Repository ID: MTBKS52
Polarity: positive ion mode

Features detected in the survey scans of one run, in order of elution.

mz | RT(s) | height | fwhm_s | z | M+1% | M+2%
653.571 | 1064 | 2.8e1 | 5 | - | - | -
479.427 | 1064 | 1.7e1 | 4 | - | - | -
633.604 | 1065 | 5.6e1 | 5 | - | - | -
615.548 | 1065 | 4.9e1 | 7 | - | - | -
560.515 | 1065 | 4.6e1 | 5 | - | - | -
587.517 | 1065 | 4.4e1 | 11 | - | - | -
265.961 | 1065 | 3.8e1 | 4 | - | - | -
724.649 | 1065 | 2.8e1 | 5 | - | - | -
341.267 | 1065 | 2.3e1 | 3 | - | - | -
415.298 | 1065 | 1.6e1 | 4 | - | - | -
551.512 | 1066 | 5.0e1 | 4 | - | - | -
670.601 | 1066 | 4.9e1 | 5 | - | - | -
661.629 | 1066 | 4.6e1 | 8 | - | - | -
675.648 | 1066 | 4.6e1 | 5 | - | - | -
763.517 | 1066 | 3.7e1 | 9 | - | - | -
677.661 | 1066 | 3.5e1 | 4 | - | - | -
645.593 | 1066 | 5.3e1 | 9 | - | - | -
526.529 | 1066 | 5.3e1 | 4 | - | - | -
686.646 | 1066 | 4.4e1 | 6 | - | - | -
663.463 | 1066 | 3.7e1 | 3 | - | - | -
728.666 | 1066 | 2.9e1 | 4 | - | - | -
597.497 | 1066 | 2.8e1 | 5 | - | - | -
492.449 | 1066 | 2.1e1 | 5 | - | - | -
588.548 | 1067 | 5.4e1 | 2 | - | - | -
642.592 | 1067 | 5.4e1 | 6 | - | - | -
549.503 | 1067 | 4.9e1 | 3 | - | - | -
539.523 | 1067 | 3.8e1 | 6 | - | - | -
357.258 | 1067 | 3.6e1 | 9 | - | - | -
669.614 | 1067 | 3.2e1 | 13 | - | - | -
401.289 | 1067 | 2.7e1 | 4 | - | - | -
511.490 | 1067 | 2.5e1 | 4 | - | - | -
555.420 | 1067 | 1.0e1 | 4 | - | - | -
413.268 | 1067 | 2.4e1 | 3 | - | - | -
537.515 | 1068 | 4.4e1 | 3 | - | - | -
722.727 | 1068 | 2.3e1 | 3 | - | - | -
637.648 | 1068 | 5.2e1 | 3 | - | - | -
100.113 | 1069 | 5.3e1 | 2 | - | - | -
262.867 | 1070 | 5.1e1 | 4 | - | - | -
138.973 | 1070 | 4.2e1 | 4 | - | - | -
178.994 | 1070 | 4.1e1 | 3 | - | - | -
180.959 | 1070 | 2.9e1 | 2 | - | - | -
271.891 | 1070 | 5.7e1 | 4 | - | - | -
108.963 | 1070 | 2.7e1 | 8 | - | - | -
143.921 | 1070 | 2.5e1 | 4 | - | - | -
520.716 | 1071 | 4.0e1 | 4 | - | - | -
217.860 | 1071 | 2.1e1 | 4 | - | - | -
195.995 | 1071 | 1.3e1 | 2 | - | - | -
112.957 | 1072 | 5.0e1 | 3 | - | - | -
124.960 | 1072 | 2.4e1 | 3 | - | - | -
370.825 | 1072 | 4.5e1 | 3 | - | - | -
370.834 | 1073 | 5.4e1 | 5 | - | - | -
245.866 | 1073 | 4.8e1 | 3 | - | - | -
396.742 | 1073 | 4.5e1 | 5 | - | - | -
458.733 | 1073 | 2.9e1 | 6 | - | - | -
371.814 | 1073 | 2.0e1 | 4 | - | - | -
139.468 | 1073 | 1.7e1 | 5 | - | - | -
489.692 | 1073 | 1.3e1 | 4 | - | - | -
174.956 | 1074 | 3.9e1 | 3 | - | - | -
255.919 | 1074 | 2.3e1 | 4 | - | - | -
330.791 | 1074 | 8.4e0 | 5 | - | - | -
259.889 | 1075 | 4.2e1 | 4 | - | - | -
358.808 | 1075 | 3.6e1 | 4 | - | - | -
420.781 | 1075 | 3.8e1 | 5 | - | - | -
158.002 | 1075 | 3.2e1 | 11 | - | - | -
130.009 | 1075 | 2.1e1 | 6 | - | - | -
129.958 | 1075 | 2.1e1 | 5 | - | - | -
122.962 | 1075 | 1.2e1 | 5 | - | - | -
463.705 | 1075 | 8.2e0 | 4 | - | - | -
149.957 | 1076 | 5.2e1 | 11 | - | - | -
110.520 | 1076 | 3.5e1 | 13 | - | - | -
126.966 | 1076 | 3.1e1 | 5 | - | - | -
163.993 | 1076 | 2.4e1 | 3 | - | - | -
102.014 | 1076 | 2.1e1 | 8 | - | - | -
271.894 | 1076 | 2.4e1 | 7 | - | - | -
111.519 | 1076 | 2.0e1 | 6 | - | - | -
112.519 | 1076 | 8.1e0 | 7 | - | - | -
169.977 | 1077 | 5.8e1 | 16 | - | - | -
127.972 | 1077 | 2.1e1 | 3 | - | - | -
109.021 | 1077 | 1.9e1 | 7 | - | - | -
138.967 | 1077 | 1.6e1 | 7 | - | - | -
243.879 | 1077 | 1.6e1 | 6 | - | - | -
521.712 | 1077 | 1.1e1 | 7 | - | - | -
494.798 | 1077 | 3.0e1 | 3 | - | - | -
153.952 | 1077 | 1.7e1 | 6 | - | - | -
144.982 | 1078 | 2.5e1 | 9 | - | - | -
301.899 | 1078 | 2.4e1 | 4 | - | - | -
410.788 | 1078 | 1.5e1 | 4 | - | - | -
148.965 | 1078 | 1.1e1 | 3 | - | - | -
105.959 | 1078 | 8.1e0 | 5 | - | - | -
512.824 | 1078 | 3.4e1 | 6 | - | - | -
481.722 | 1078 | 8.1e0 | 4 | - | - | -
183.983 | 1079 | 3.7e1 | 8 | - | - | -
199.988 | 1079 | 3.1e1 | 6 | - | - | -
406.801 | 1079 | 2.1e1 | 2 | - | - | -
178.986 | 1079 | 1.1e1 | 4 | - | - | -
470.814 | 1079 | 7.1e0 | 5 | - | - | -
304.886 | 1079 | 3.8e1 | 3 | - | - | -
421.802 | 1079 | 1.7e1 | 9 | - | - | -
296.839 | 1079 | 9.7e0 | 6 | - | - | -
115.969 | 1080 | 4.7e1 | 11 | - | - | -
260.875 | 1080 | 3.8e1 | 8 | - | - | -
412.762 | 1080 | 1.1e1 | 6 | - | - | -
136.461 | 1080 | 1.3e1 | 11 | - | - | -
145.930 | 1081 | 4.0e1 | 7 | - | - | -
494.809 | 1081 | 3.1e1 | 3 | - | - | -
109.022 | 1081 | 1.7e1 | 6 | - | - | -
131.929 | 1081 | 1.7e1 | 5 | - | - | -
103.959 | 1081 | 1.2e1 | 6 | - | - | -
330.798 | 1081 | 9.1e0 | 4 | - | - | -
554.659 | 1081 | 7.1e0 | 3 | - | - | -
305.896 | 1082 | 1.5e1 | 4 | - | - | -
187.963 | 1082 | 1.2e1 | 4 | - | - | -
153.958 | 1082 | 1.6e1 | 4 | - | - | -
480.721 | 1083 | 3.1e1 | 8 | - | - | -
131.972 | 1083 | 2.4e1 | 10 | - | - | -
238.373 | 1083 | 2.2e1 | 3 | - | - | -
165.993 | 1083 | 1.1e1 | 6 | - | - | -
425.790 | 1083 | 1.0e1 | 5 | - | - | -
332.887 | 1083 | 9.1e0 | 5 | - | - | -
552.646 | 1083 | 7.3e0 | 6 | - | - | -
126.968 | 1083 | 3.1e1 | 6 | - | - | -
273.883 | 1083 | 1.1e1 | 6 | - | - | -
112.957 | 1084 | 5.8e1 | 7 | - | - | -
275.886 | 1084 | 3.8e1 | 3 | - | - | -
263.868 | 1084 | 3.5e1 | 10 | - | - | -
186.423 | 1084 | 8.1e0 | 8 | - | - | -
512.817 | 1085 | 2.4e1 | 3 | - | - | -
361.800 | 1085 | 2.2e1 | 10 | - | - | -
217.864 | 1085 | 2.1e1 | 10 | - | - | -
134.477 | 1085 | 6.3e0 | 6 | - | - | -
260.871 | 1085 | 3.5e1 | 3 | - | - | -
148.472 | 1085 | 8.1e0 | 6 | - | - | -
305.904 | 1086 | 1.9e1 | 3 | - | - | -
112.961 | 1087 | 5.2e1 | 6 | - | - | -
131.931 | 1087 | 1.7e1 | 3 | - | - | -
137.979 | 1087 | 1.3e1 | 4 | - | - | -
127.455 | 1087 | 1.3e1 | 3 | - | - | -
103.956 | 1087 | 8.1e0 | 3 | - | - | -
101.957 | 1087 | 8.1e0 | 5 | - | - | -
243.895 | 1087 | 8.0e0 | 3 | - | - | -
125.469 | 1087 | 6.1e0 | 4 | - | - | -
285.892 | 1088 | 2.0e1 | 5 | - | - | -
109.021 | 1088 | 1.0e1 | 3 | - | - | -
127.967 | 1088 | 8.2e0 | 4 | - | - | -
306.891 | 1088 | 1.1e1 | 8 | - | - | -
153.949 | 1088 | 7.1e0 | 7 | - | - | -
140.962 | 1089 | 2.6e1 | 4 | - | - | -
185.975 | 1089 | 9.1e0 | 4 | - | - | -
115.969 | 1090 | 4.7e1 | 11 | - | - | -
480.711 | 1090 | 2.3e1 | 3 | - | - | -
140.998 | 1090 | 1.5e1 | 4 | - | - | -
261.866 | 1090 | 9.3e0 | 3 | - | - | -
218.866 | 1091 | 1.7e1 | 5 | - | - | -
263.867 | 1091 | 4.4e1 | 6 | - | - | -
145.933 | 1091 | 3.8e1 | 5 | - | - | -
264.877 | 1091 | 1.0e1 | 7 | - | - | -
301.894 | 1091 | 1.0e1 | 4 | - | - | -
332.805 | 1091 | 8.1e0 | 5 | - | - | -
464.706 | 1091 | 7.1e0 | 4 | - | - | -
112.016 | 1092 | 1.7e1 | 12 | - | - | -
318.794 | 1092 | 3.3e1 | 7 | - | - | -
153.958 | 1092 | 9.1e0 | 5 | - | - | -
101.966 | 1092 | 9.1e0 | 7 | - | - | -
408.789 | 1093 | 5.6e1 | 8 | - | - | -
112.959 | 1093 | 3.1e1 | 3 | - | - | -
117.961 | 1093 | 2.3e1 | 3 | - | - | -
259.886 | 1094 | 4.6e1 | 6 | - | - | -
338.849 | 1094 | 1.1e1 | 3 | - | - | -
361.784 | 1094 | 1.2e1 | 3 | - | - | -
365.787 | 1094 | 7.1e0 | 3 | - | - | -
364.798 | 1095 | 1.2e1 | 5 | - | - | -
129.957 | 1095 | 1.1e1 | 5 | - | - | -
100.017 | 1095 | 6.1e0 | 4 | - | - | -
140.960 | 1096 | 2.7e1 | 4 | - | - | -
156.965 | 1096 | 1.7e1 | 5 | - | - | -
186.426 | 1097 | 6.1e0 | 4 | - | - | -
145.938 | 1097 | 3.2e1 | 4 | - | - | -
146.938 | 1098 | 1.3e1 | 5 | - | - | -
171.993 | 1098 | 8.1e0 | 5 | - | - | -
275.895 | 1098 | 1.6e1 | 4 | - | - | -
235.871 | 1098 | 1.6e1 | 13 | - | - | -
100.507 | 1099 | 2.0e1 | 6 | - | - | -
169.976 | 1099 | 1.4e1 | 3 | - | - | -
365.782 | 1099 | 8.1e0 | 6 | - | - | -
105.959 | 1099 | 6.9e0 | 4 | - | - | -
126.967 | 1100 | 1.5e1 | 5 | - | - | -
247.860 | 1100 | 1.4e1 | 4 | - | - | -
140.959 | 1101 | 2.2e1 | 6 | - | - | -
143.963 | 1102 | 5.6e1 | 28 | - | - | -
480.708 | 1103 | 1.0e1 | 4 | - | - | -
241.882 | 1103 | 2.6e1 | 6 | - | - | -
275.882 | 1103 | 1.1e1 | 4 | - | - | -
116.968 | 1103 | 7.1e0 | 3 | - | - | -
218.871 | 1104 | 9.1e0 | 3 | - | - | -
453.786 | 1104 | 1.9e1 | 7 | - | - | -
149.955 | 1104 | 1.3e1 | 6 | - | - | -
154.960 | 1104 | 1.1e1 | 6 | - | - | -
206.931 | 1104 | 6.1e0 | 4 | - | - | -
158.003 | 1105 | 1.5e1 | 9 | - | - | -
318.794 | 1105 | 1.2e1 | 5 | - | - | -
287.887 | 1105 | 2.8e1 | 4 | - | - | -
115.967 | 1105 | 2.1e1 | 7 | - | - | -
304.894 | 1106 | 1.4e1 | 6 | - | - | -
435.709 | 1106 | 6.1e0 | 4 | - | - | -
235.870 | 1106 | 1.2e1 | 4 | - | - | -
101.964 | 1106 | 7.2e0 | 8 | - | - | -
103.953 | 1106 | 6.1e0 | 6 | - | - | -
171.997 | 1107 | 9.1e0 | 3 | - | - | -
138.984 | 1107 | 6.1e0 | 3 | - | - | -
159.975 | 1108 | 3.7e1 | 5 | - | - | -
241.889 | 1108 | 2.4e1 | 4 | - | - | -
154.998 | 1108 | 1.8e1 | 5 | - | - | -
137.967 | 1108 | 9.2e0 | 3 | - | - | -
184.958 | 1109 | 6.7e0 | 3 | - | - | -
102.009 | 1110 | 6.1e0 | 4 | - | - | -
140.995 | 1110 | 9.1e0 | 4 | - | - | -
138.970 | 1111 | 7.1e0 | 2 | - | - | -
182.975 | 1112 | 3.8e1 | 5 | - | - | -
241.884 | 1112 | 2.1e1 | 4 | - | - | -
453.785 | 1112 | 1.5e1 | 3 | - | - | -
102.013 | 1112 | 1.0e1 | 6 | - | - | -
318.805 | 1112 | 7.1e0 | 4 | - | - | -
287.888 | 1112 | 1.9e1 | 3 | - | - | -
183.961 | 1112 | 7.1e0 | 5 | - | - | -
246.867 | 1113 | 5.6e1 | 4 | 1 | 15 | -
117.933 | 1113 | 3.2e1 | 6 | - | - | -
158.004 | 1113 | 1.3e1 | 6 | - | - | -
142.961 | 1114 | 3.8e1 | 4 | - | - | -
128.951 | 1115 | 5.6e1 | 3 | - | - | -
408.787 | 1115 | 2.7e1 | 3 | - | - | -
186.961 | 1116 | 4.2e1 | 6 | - | - | -
102.091 | 1116 | 7.1e0 | 9 | - | - | -
276.896 | 1116 | 9.1e0 | 5 | - | - | -
100.936 | 1117 | 2.1e1 | 19 | - | - | -
241.882 | 1117 | 1.7e1 | 5 | - | - | -
414.735 | 1117 | 7.1e0 | 3 | - | - | -
107.950 | 1118 | 1.7e1 | 18 | - | - | -
116.953 | 1118 | 7.3e0 | 5 | - | - | -
244.876 | 1118 | 1.1e1 | 3 | - | - | -
128.948 | 1119 | 4.3e1 | 4 | - | - | -
159.970 | 1119 | 2.9e1 | 5 | - | - | -
111.972 | 1119 | 1.9e1 | 6 | - | - | -
408.778 | 1119 | 2.6e1 | 5 | - | - | -
142.961 | 1121 | 3.7e1 | 12 | - | - | -
246.865 | 1121 | 4.4e1 | 8 | - | - | -
114.968 | 1121 | 2.0e1 | 8 | - | - | -
260.885 | 1121 | 9.1e0 | 4 | - | - | -
221.045 | 1121 | 7.1e0 | 3 | - | - | -
135.948 | 1122 | 3.2e1 | 13 | - | - | -
128.952 | 1122 | 5.0e1 | 20 | - | - | -
140.995 | 1122 | 1.1e1 | 6 | - | - | -
111.028 | 1122 | 7.1e0 | 5 | - | - | -
259.892 | 1122 | 7.1e0 | 5 | - | - | -
111.965 | 1123 | 9.8e0 | 8 | - | - | -
137.961 | 1123 | 7.1e0 | 5 | - | - | -
258.892 | 1123 | 2.9e1 | 4 | - | - | -
140.958 | 1123 | 9.5e0 | 2 | - | - | -
101.967 | 1123 | 8.1e0 | 5 | - | - | -
217.856 | 1123 | 6.4e0 | 6 | - | - | -
408.790 | 1124 | 2.2e1 | 8 | - | - | -
275.897 | 1126 | 1.1e1 | 4 | - | - | -
116.949 | 1126 | 7.1e0 | 7 | - | - | -
100.932 | 1126 | 2.6e1 | 10 | - | - | -
112.963 | 1126 | 1.2e1 | 3 | - | - | -
159.972 | 1128 | 2.2e1 | 11 | - | - | -
115.971 | 1128 | 8.1e0 | 5 | - | - | -
117.936 | 1128 | 4.5e1 | 31 | - | - | -
145.933 | 1128 | 4.2e1 | 6 | - | - | -
163.930 | 1128 | 8.1e0 | 3 | - | - | -
156.964 | 1129 | 8.1e0 | 5 | - | - | -
146.939 | 1129 | 2.9e1 | 25 | - | - | -
114.967 | 1130 | 1.7e1 | 4 | - | - | -
145.936 | 1131 | 5.3e1 | 8 | - | - | -
137.966 | 1131 | 6.5e0 | 4 | - | - | -
139.967 | 1131 | 3.0e1 | 11 | - | - | -
107.953 | 1131 | 2.4e1 | 16 | - | - | -
119.943 | 1133 | 8.8e0 | 5 | - | - | -
102.088 | 1133 | 8.1e0 | 4 | - | - | -
142.965 | 1133 | 2.9e1 | 3 | - | - | -
186.959 | 1135 | 2.6e1 | 7 | - | - | -
102.094 | 1135 | 9.1e0 | 13 | - | - | -
143.959 | 1135 | 4.3e1 | 4 | - | - | -
100.932 | 1136 | 3.1e1 | 10 | - | - | -
111.971 | 1136 | 6.1e0 | 4 | - | - | -
112.960 | 1137 | 1.0e1 | 5 | - | - | -
111.028 | 1137 | 9.1e0 | 3 | - | - | -
146.934 | 1137 | 2.4e1 | 6 | - | - | -
145.928 | 1138 | 4.1e1 | 6 | - | - | -
263.866 | 1138 | 2.0e1 | 7 | - | - | -
111.978 | 1139 | 9.6e0 | 4 | - | - | -
101.965 | 1140 | 8.1e0 | 6 | - | - | -
116.945 | 1141 | 8.1e0 | 7 | - | - | -
146.940 | 1142 | 2.8e1 | 6 | - | - | -
142.961 | 1142 | 2.6e1 | 10 | - | - | -
102.012 | 1142 | 8.1e0 | 4 | - | - | -
163.940 | 1143 | 1.6e1 | 4 | - | - | -
106.992 | 1143 | 1.0e1 | 7 | - | - | -
163.944 | 1145 | 1.4e1 | 4 | - | - | -
116.964 | 1145 | 6.1e0 | 6 | - | - | -
145.936 | 1145 | 5.2e1 | 6 | - | - | -
159.970 | 1145 | 1.3e1 | 9 | - | - | -
112.960 | 1145 | 7.1e0 | 5 | - | - | -
131.974 | 1146 | 7.1e0 | 6 | - | - | -
117.936 | 1146 | 5.4e1 | 20 | - | - | -
146.942 | 1147 | 2.2e1 | 4 | - | - | -
101.968 | 1147 | 8.1e0 | 3 | - | - | -
107.952 | 1148 | 2.6e1 | 14 | - | - | -
139.025 | 1148 | 8.2e0 | 13 | - | - | -
158.002 | 1149 | 9.1e0 | 5 | - | - | -
140.955 | 1149 | 8.1e0 | 2 | - | - | -
163.942 | 1150 | 1.8e1 | 3 | - | - | -
149.957 | 1152 | 7.1e0 | 7 | - | - | -
130.006 | 1152 | 6.1e0 | 6 | - | - | -
100.933 | 1152 | 1.8e1 | 10 | - | - | -
195.910 | 1152 | 1.0e1 | 3 | - | - | -
142.961 | 1153 | 2.1e1 | 10 | - | - | -
145.931 | 1154 | 4.9e1 | 10 | - | - | -
186.963 | 1154 | 1.8e1 | 3 | - | - | -
125.968 | 1154 | 6.5e0 | 5 | - | - | -
143.962 | 1155 | 2.7e1 | 3 | - | - | -
195.906 | 1155 | 1.3e1 | 4 | - | - | -
154.967 | 1155 | 1.0e1 | 11 | - | - | -
137.971 | 1155 | 7.1e0 | 3 | - | - | -
111.024 | 1155 | 6.1e0 | 4 | - | - | -
102.092 | 1156 | 9.1e0 | 7 | - | - | -
149.957 | 1156 | 7.1e0 | 7 | - | - | -
151.952 | 1157 | 7.1e0 | 3 | - | - | -
117.938 | 1157 | 5.2e1 | 13 | - | - | -
102.013 | 1157 | 6.1e0 | 5 | - | - | -
258.884 | 1159 | 2.4e1 | 6 | - | - | -
159.967 | 1160 | 1.7e1 | 6 | - | - | -
117.934 | 1160 | 4.3e1 | 6 | - | - | -
408.784 | 1160 | 1.6e1 | 3 | - | - | -
111.970 | 1161 | 7.1e0 | 4 | - | - | -
107.950 | 1163 | 2.1e1 | 7 | - | - | -
102.091 | 1163 | 8.1e0 | 7 | - | - | -
106.996 | 1163 | 7.1e0 | 5 | - | - | -
145.935 | 1164 | 4.9e1 | 5 | - | - | -
143.959 | 1164 | 3.9e1 | 9 | - | - | -
